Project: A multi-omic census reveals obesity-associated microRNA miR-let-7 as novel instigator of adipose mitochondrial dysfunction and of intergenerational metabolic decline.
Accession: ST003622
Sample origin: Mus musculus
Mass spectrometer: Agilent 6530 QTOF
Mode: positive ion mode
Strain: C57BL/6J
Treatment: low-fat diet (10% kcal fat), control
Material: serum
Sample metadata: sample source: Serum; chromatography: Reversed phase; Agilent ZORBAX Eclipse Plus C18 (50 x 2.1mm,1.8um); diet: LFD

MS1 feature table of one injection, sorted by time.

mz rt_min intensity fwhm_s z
231.124 4.59 1.5e3 2 -
368.168 4.59 1.1e3 2 -
646.876 4.59 8.3e2 2 -
346.186 4.59 2.7e3 2 -
298.155 4.59 1.2e3 3 -
518.281 4.59 9.8e2 2 -
830.428 4.59 9.6e2 2 2
583.290 4.60 1.9e3 2 -
402.269 4.60 1.2e3 1 -
175.035 4.60 1.1e3 4 -
267.045 4.60 8.1e2 3 -
77.039 4.60 1.9e3 3 -
613.339 4.60 1.8e3 2 -
179.512 4.60 1.8e3 2 -
97.969 4.60 1.2e3 12 -
227.113 4.60 6.8e2 2 -
547.111 4.61 4.0e3 2 -
116.072 4.61 4.0e3 4 1
301.020 4.61 3.6e3 2 -
316.988 4.61 3.6e3 2 1
165.092 4.61 3.5e3 3 -
204.124 4.61 2.9e3 3 -
307.032 4.61 2.1e3 3 1
383.112 4.61 1.8e3 3 -
579.048 4.61 1.8e3 2 -
563.077 4.61 1.5e3 2 -
358.010 4.61 1.4e3 3 -
298.076 4.61 1.4e3 3 -
569.092 4.61 1.2e3 1 -
345.149 4.61 1.0e3 3 -
166.093 4.61 8.4e2 2 -
488.270 4.62 2.2e3 2 1
276.090 4.62 1.6e3 3 -
305.036 4.62 1.2e3 3 -
158.996 4.62 1.1e3 3 -
183.101 4.62 1.1e3 2 -
164.037 4.62 1.0e3 2 -
156.041 4.62 7.7e2 6 -
167.105 4.62 6.7e2 3 -
225.112 4.62 3.6e3 2 -
714.346 4.62 1.3e3 2 -
733.895 4.62 1.3e3 2 2
297.159 4.62 8.2e2 3 -
171.525 4.62 8.2e2 2 -
154.967 4.62 7.9e2 11 -
664.334 4.62 7.0e2 2 -
326.159 4.63 2.9e3 2 -
174.112 4.63 1.7e3 2 -
548.325 4.63 9.1e2 2 -
223.991 4.63 7.6e2 2 -
224.126 4.63 7.4e2 4 -
172.098 4.63 2.5e3 1 -
269.172 4.63 1.2e3 3 -
145.047 4.63 8.0e2 4 -
316.212 4.64 1.2e3 3 -
84.960 4.64 6.8e2 10 -
652.412 4.64 3.8e3 2 1
622.364 4.64 2.3e3 2 1
144.983 4.64 2.2e3 26 -
657.362 4.64 1.1e3 2 -
627.315 4.64 1.0e3 2 -
123.116 4.64 1.0e3 4 -
295.120 4.65 1.4e3 2 -
475.326 4.65 1.4e3 2 -
143.103 4.65 8.9e2 2 -
223.989 4.65 7.9e2 7 -
107.084 4.65 7.3e2 2 -
627.974 4.65 1.6e3 2 3
952.444 4.65 8.1e2 2 2
941.458 4.66 3.2e3 2 2
628.638 4.66 1.4e3 2 -
943.995 4.66 1.0e3 17 -
453.347 4.66 7.8e2 3 -
282.170 4.66 7.5e2 2 -
326.165 4.66 2.4e3 2 -
532.300 4.66 1.6e3 2 -
449.179 4.66 1.3e3 2 -
361.166 4.66 6.9e2 3 -
304.212 4.67 2.9e3 2 -
81.071 4.67 2.3e3 3 -
172.956 4.67 9.1e2 9 -
419.317 4.67 8.8e2 19 -
361.174 4.67 8.5e2 4 -
632.344 4.67 8.2e2 2 -
329.065 4.67 7.0e2 1 -
90.511 4.68 9.2e2 2 -
696.436 4.68 2.3e3 2 -
357.232 4.68 1.2e3 2 -
146.980 4.68 1.1e3 14 -
269.168 4.68 1.1e3 5 -
1046.543 4.68 7.3e2 2 -
229.042 4.69 3.9e3 7 -
666.391 4.69 1.2e3 2 -
523.279 4.69 7.5e2 2 -
284.145 4.69 7.2e2 3 -
158.962 4.69 1.4e3 5 -
178.121 4.69 1.0e3 15 -
199.095 4.69 7.0e2 4 -
251.106 4.70 3.8e3 3 -
352.168 4.70 2.7e3 2 -
169.087 4.70 2.2e3 2 -
209.080 4.70 1.4e3 4 -
132.101 4.70 2.4e3 3 -
128.107 4.70 2.2e3 2 -
156.101 4.70 1.9e3 1 -
86.097 4.70 1.3e3 2 -
196.097 4.70 1.1e3 1 -
614.844 4.70 7.2e2 1 -
947.568 4.71 2.7e3 2 1
179.992 4.71 1.0e3 8 -
827.397 4.71 8.6e2 2 -
266.138 4.71 3.7e3 2 -
800.852 4.71 2.3e3 2 2
439.118 4.71 9.1e2 2 -
204.126 4.71 8.2e2 4 -
849.382 4.71 8.0e2 2 -
740.462 4.72 1.6e3 2 -
207.059 4.72 1.5e3 3 -
190.032 4.72 1.2e3 5 -
330.208 4.72 1.1e3 2 -
328.119 4.73 2.3e3 2 -
417.130 4.73 1.7e3 2 -
379.251 4.73 1.3e3 2 -
224.128 4.73 6.7e2 3 -
324.994 4.73 2.2e3 2 -
232.985 4.73 1.4e3 3 -
371.134 4.74 2.9e3 3 -
274.180 4.74 2.4e3 2 -
109.101 4.74 1.9e3 4 -
60.046 4.74 1.3e3 11 -
127.112 4.75 2.1e3 5 -
204.122 4.75 1.4e3 3 -
373.106 4.76 2.6e3 2 -
395.088 4.76 1.8e3 2 -
401.262 4.76 1.5e3 2 -
460.175 4.76 1.3e3 2 -
167.014 4.76 1.1e3 4 -
136.052 4.76 1.0e3 2 -
122.964 4.76 9.6e2 5 -
930.490 4.76 7.1e2 3 -
784.484 4.76 6.7e2 1 -
297.155 4.76 1.3e3 2 -
461.165 4.76 1.1e3 4 -
419.312 4.76 8.2e2 5 -
157.169 4.76 7.1e2 3 -
182.190 4.77 2.0e3 2 -
255.121 4.77 1.3e3 2 -
310.161 4.77 1.1e3 4 -
103.956 4.77 8.8e2 2 -
130.157 4.77 8.3e2 5 -
103.958 4.78 1.0e3 2 -
124.999 4.79 2.1e3 3 -
801.429 4.79 1.1e3 2 -
349.064 4.79 3.1e3 3 -
165.090 4.79 3.0e3 3 1
941.231 4.79 1.7e3 2 1
402.019 4.79 1.1e3 3 -
249.110 4.79 9.6e2 3 -
360.019 4.79 8.5e2 2 -
660.147 4.79 6.9e2 2 -
689.082 4.80 2.7e3 3 1
1014.486 4.80 2.4e3 2 2
957.214 4.80 2.3e3 2 -
209.118 4.80 2.3e3 3 -
1017.149 4.80 1.9e3 3 1
427.135 4.80 1.9e3 2 -
979.200 4.80 1.8e3 2 -
963.229 4.80 1.2e3 1 -
1011.142 4.80 1.2e3 2 1
666.105 4.80 1.2e3 2 -
105.044 4.80 8.6e2 2 -
665.102 4.80 8.1e2 2 -
169.026 4.80 7.9e2 2 -
173.025 4.80 3.3e3 3 -
395.148 4.80 2.3e3 2 -
147.079 4.80 1.4e3 4 -
1027.099 4.80 1.3e3 2 1
1001.182 4.80 1.3e3 2 1
98.985 4.80 9.1e2 3 -
143.104 4.80 8.4e2 3 -
695.118 4.80 7.1e2 3 -
1025.476 4.80 6.6e2 2 2
601.269 4.81 6.7e2 2 -
121.140 4.81 2.8e3 5 -
1013.796 4.81 8.0e2 2 -
116.068 4.81 7.6e2 4 -
679.127 4.82 1.7e3 4 -
833.382 4.82 3.5e3 2 -
406.204 4.82 2.2e3 2 -
635.959 4.82 1.1e3 2 -
810.849 4.82 1.0e3 3 -
737.653 4.82 9.4e2 1 -
675.865 4.82 7.3e2 3 -
835.386 4.82 6.7e2 2 -
151.113 4.82 6.6e2 2 -
640.615 4.83 3.9e3 2 3
629.973 4.83 3.7e3 2 3
960.420 4.83 3.1e3 2 2
281.174 4.83 2.8e3 2 -
220.137 4.83 2.0e3 2 -
641.623 4.83 1.0e3 2 -
481.219 4.83 9.4e2 2 -
952.436 4.84 3.9e3 3 2
480.966 4.84 1.2e3 2 -
963.932 4.84 1.2e3 2 -
964.421 4.84 1.1e3 3 -
477.220 4.84 9.0e2 3 -
897.941 4.84 1.6e3 2 2
966.433 4.84 1.5e3 2 2
174.113 4.85 2.6e3 2 -
483.137 4.85 2.0e3 2 -
137.133 4.85 1.8e3 3 -
504.199 4.85 7.1e2 2 -
461.157 4.85 1.9e3 2 -
337.133 4.85 1.8e3 3 -
983.998 4.86 3.4e3 1 -
208.096 4.86 2.5e3 2 -
655.662 4.86 2.3e3 3 3
994.482 4.86 1.8e3 2 2
274.180 4.86 1.1e3 2 -
132.103 4.86 8.0e2 5 -
245.140 4.87 2.8e3 2 -
481.246 4.87 1.1e3 1 -
983.758 4.87 2.8e3 2 -
984.188 4.87 1.1e3 2 -
819.075 4.87 8.1e2 2 -
354.157 4.88 3.5e3 2 -
983.330 4.88 3.3e3 2 -
395.144 4.88 2.2e3 2 -
273.168 4.88 1.1e3 3 -
121.171 4.88 9.8e2 2 -
116.071 4.89 2.6e3 2 -
355.155 4.89 9.6e2 2 -
184.133 4.89 7.8e2 1 -
980.765 4.90 2.6e3 2 -
174.112 4.90 3.4e3 1 -
389.077 4.90 3.3e3 6 1
981.319 4.90 3.2e3 2 -
76.040 4.90 1.0e3 1 -
755.153 4.91 9.1e2 3 1
723.214 4.92 7.7e2 2 -
792.332 4.93 7.0e2 3 -
137.132 4.95 1.2e3 4 -
143.033 4.97 7.1e2 3 -
1021.494 4.97 9.4e2 3 -
1021.638 4.97 7.8e2 3 -
304.177 4.98 2.2e3 2 -
461.157 4.98 1.4e3 2 -
326.160 4.99 1.5e3 2 -
893.810 4.99 8.0e2 3 -
455.085 5.00 1.0e3 4 -
843.205 5.01 3.8e3 2 1
449.066 5.01 2.5e3 3 1
169.027 5.01 8.5e2 2 -
855.229 5.01 7.5e2 3 -
209.115 5.01 6.9e2 3 -
124.999 5.02 2.6e3 2 -
827.235 5.02 2.5e3 2 1
225.040 5.02 1.1e3 2 -
865.193 5.02 7.3e2 3 -
165.091 5.02 1.5e3 3 -
77.040 5.02 1.4e3 2 -
337.162 5.03 1.2e3 3 1
505.180 5.05 1.5e3 4 1
122.055 5.05 1.3e3 2 -
673.229 5.05 1.1e3 3 -
143.035 5.06 7.9e2 5 -
118.086 5.06 6.6e2 5 -
549.208 5.06 1.5e3 4 -
260.165 5.07 1.3e3 2 -
171.102 5.08 9.0e2 2 -
124.999 5.08 3.0e3 3 -
247.051 5.08 7.2e2 2 -
593.230 5.08 6.5e2 5 -
493.093 5.09 3.0e3 3 -
931.257 5.09 2.6e3 2 1
915.285 5.09 1.7e3 2 -
77.039 5.09 1.4e3 3 -
165.092 5.09 1.1e3 3 -
169.027 5.09 9.9e2 2 -
381.189 5.09 9.4e2 3 -
121.141 5.09 8.6e2 10 -
239.066 5.09 1.2e3 2 -
943.278 5.09 7.7e2 2 -
330.132 5.10 3.9e3 2 -
499.111 5.10 1.4e3 3 -
290.139 5.10 1.2e3 2 -
828.086 5.14 7.3e2 2 3
1019.311 5.15 1.3e3 2 -
500.228 5.16 1.8e3 2 -
125.000 5.16 1.6e3 6 -
537.120 5.16 2.2e3 3 1
1025.328 5.16 1.5e3 2 -
543.137 5.17 2.1e3 3 -
1031.336 5.17 1.1e3 2 -
965.330 5.17 7.4e2 3 -
122.057 5.17 1.4e3 3 -
348.219 5.17 9.0e2 3 -
269.065 5.17 8.8e2 2 -
158.005 5.18 7.5e2 3 -
141.957 5.18 7.3e2 3 -
185.115 5.19 1.6e3 3 -
351.117 5.19 7.9e2 3 -
288.218 5.19 1.4e3 2 -
283.092 5.19 9.6e2 1 -
581.145 5.20 3.1e3 2 1
536.765 5.20 1.6e3 2 2
121.141 5.21 9.3e2 6 -
587.162 5.22 3.2e3 3 -
586.292 5.22 8.3e2 2 -
89.508 5.23 7.0e2 4 -
625.170 5.24 2.6e3 2 1
313.090 5.24 9.9e2 2 -
188.129 5.24 6.8e2 1 -
631.190 5.25 4.0e3 3 -
305.106 5.25 1.3e3 3 -
114.068 5.27 9.1e2 10 -
676.212 5.27 9.6e2 2 1
675.217 5.28 2.8e3 2 -
669.198 5.28 1.4e3 2 1
618.278 5.28 1.3e3 2 -
245.113 5.28 9.6e2 2 -
133.087 5.28 1.0e3 2 -
145.122 5.28 7.0e2 2 -
151.096 5.29 1.6e3 2 -
1000.505 5.29 9.0e2 2 -
417.132 5.30 7.4e2 7 -
719.238 5.31 9.9e2 2 -
232.097 5.32 9.6e2 3 -
221.082 5.33 7.8e2 2 -
417.126 5.33 7.6e2 4 -
157.122 5.33 6.9e2 2 -
741.285 5.34 2.5e3 2 1
158.002 5.34 1.2e3 28 -
589.289 5.34 8.2e2 4 -
125.984 5.34 7.5e2 2 -
363.162 5.34 7.1e2 3 -
385.174 5.35 1.9e3 3 -
382.697 5.36 2.6e3 3 -
748.355 5.36 2.0e3 2 -
785.309 5.36 9.7e2 2 -
118.086 5.36 8.4e2 12 -
205.083 5.37 2.8e3 2 -
165.090 5.37 9.0e2 2 -
246.242 5.37 2.3e3 2 -
89.059 5.37 1.0e3 2 -
808.408 5.38 2.4e3 2 1
404.710 5.39 2.9e3 3 2
200.129 5.39 2.4e3 4 -
813.360 5.39 2.0e3 2 1
116.070 5.39 1.4e3 3 -
407.186 5.39 1.3e3 3 -
346.128 5.39 1.3e3 2 -
114.065 5.40 9.3e2 6 -
230.174 5.41 2.3e3 2 -
426.724 5.41 1.3e3 3 -
182.984 5.41 1.2e3 5 -
417.127 5.41 7.3e2 4 -
252.157 5.41 2.9e3 2 -
212.166 5.41 1.3e3 2 -
122.054 5.42 2.7e3 11 -
140.067 5.43 9.3e2 4 -
151.110 5.43 7.6e2 3 -
395.150 5.43 6.9e2 7 -
241.180 5.43 7.5e2 2 -
89.060 5.44 1.5e3 2 -
209.118 5.44 1.4e3 2 -
133.085 5.44 2.8e3 2 -
121.169 5.44 7.9e2 4 -
632.303 5.46 1.2e3 2 -
114.066 5.46 1.1e3 9 -
118.085 5.46 8.2e2 9 -
461.154 5.47 9.5e2 3 -
304.026 5.48 2.6e3 2 -
253.047 5.48 1.2e3 2 -
345.050 5.48 8.2e2 2 -
164.025 5.48 7.8e2 1 -
106.084 5.48 6.6e2 5 -
105.044 5.48 8.2e2 1 -
793.341 5.49 9.0e2 1 -
77.039 5.49 3.4e3 6 -
103.054 5.50 9.1e2 5 -
125.984 5.50 1.0e3 4 -
234.112 5.50 6.8e2 2 -
114.128 5.51 7.0e2 1 -
263.088 5.51 3.6e3 2 -
202.143 5.51 3.5e3 2 -
241.107 5.51 2.2e3 2 -
314.212 5.51 9.6e2 2 -
205.085 5.52 1.5e3 2 -
147.078 5.52 1.2e3 8 -
133.086 5.53 2.1e3 7 -
89.509 5.53 1.0e3 3 -
130.064 5.54 1.5e3 2 -
122.059 5.54 2.1e3 8 -
200.238 5.55 1.5e3 2 -
623.243 5.56 2.3e3 1 -
89.060 5.56 1.6e3 7 -
384.198 5.56 1.1e3 2 -
329.101 5.56 8.5e2 2 -
